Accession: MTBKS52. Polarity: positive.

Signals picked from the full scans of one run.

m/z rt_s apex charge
157.024 93 5.7e1 -
123.055 93 4.5e1 -
338.096 93 1.7e1 -
101.047 93 1.0e1 -
291.960 93 4.8e1 -
684.010 93 5.1e0 -
230.999 94 8.5e1 -
175.029 94 4.5e1 -
102.094 94 6.1e0 -
329.909 94 9.1e0 -
335.953 95 4.6e1 -
193.046 95 1.8e1 -
247.065 95 8.1e0 -
158.024 95 6.1e0 -
143.965 98 2.2e1 -
217.014 98 4.1e0 -
337.599 99 7.1e0 -
184.073 99 7.1e0 -
114.978 100 1.8e1 -
201.959 100 8.1e0 -
396.044 101 1.8e1 -
114.971 101 1.6e1 -
153.047 102 1.3e1 -
117.958 102 5.1e0 -
113.973 103 2.1e1 -
144.066 103 4.1e0 -
348.080 104 1.0e1 -
139.019 105 2.0e1 -
113.966 105 1.9e1 -
145.962 105 1.1e1 -
121.068 106 4.3e1 -
160.106 107 2.3e1 -
130.053 108 4.9e1 -
121.072 108 3.7e1 -
397.111 108 3.0e0 -
130.970 109 4.5e1 -
183.092 112 1.0e2 -
113.961 112 1.8e1 -
136.080 113 1.0e2 -
242.175 113 1.0e1 -
215.986 113 2.7e1 -
137.096 113 1.0e1 -
290.988 114 5.8e1 -
111.987 114 4.3e0 -
113.966 114 3.3e1 -
102.020 114 1.9e1 -
193.938 115 8.1e0 -
170.049 116 7.4e1 -
130.972 116 4.1e1 -
113.969 116 2.2e1 -
130.008 116 8.1e0 -
322.076 117 1.7e1 -
159.966 117 6.1e0 -
139.028 118 1.9e1 -
114.975 119 2.0e1 -
193.919 119 1.0e1 -
149.955 119 8.1e0 -
101.014 119 8.1e0 -
229.155 121 4.9e1 -
128.953 121 2.3e1 -
143.975 121 1.3e1 -
133.110 123 7.0e1 -
201.955 123 4.1e0 -
152.060 123 4.3e1 -
101.047 123 1.7e1 -
113.966 124 2.3e1 -
114.997 124 8.1e0 -
130.968 124 4.6e1 -
186.085 125 2.2e1 -
111.985 125 5.1e0 -
169.983 126 6.1e0 -
140.961 126 4.1e0 -
365.108 127 1.4e1 -
307.087 129 1.8e1 -
230.154 129 1.6e1 -
111.029 130 4.2e1 -
139.028 130 1.5e1 -
113.971 132 3.4e1 -
141.966 132 7.4e1 -
128.952 132 1.7e1 -
130.050 132 7.4e0 -
143.055 134 7.0e0 -
174.088 134 6.1e0 -
117.938 134 6.1e0 -
186.956 135 3.1e1 -
127.036 135 5.1e0 -
160.099 135 1.7e1 -
145.046 135 8.1e0 -
113.966 136 3.4e1 -
110.017 136 1.5e1 -
182.978 139 1.5e1 -
130.973 140 6.2e1 -
112.958 141 8.8e0 -
145.938 142 6.1e0 -
130.971 143 6.8e1 -
149.969 143 1.2e1 -
141.965 143 6.7e1 -
314.195 143 6.3e0 -
186.959 144 3.1e1 -
110.012 144 6.3e0 -
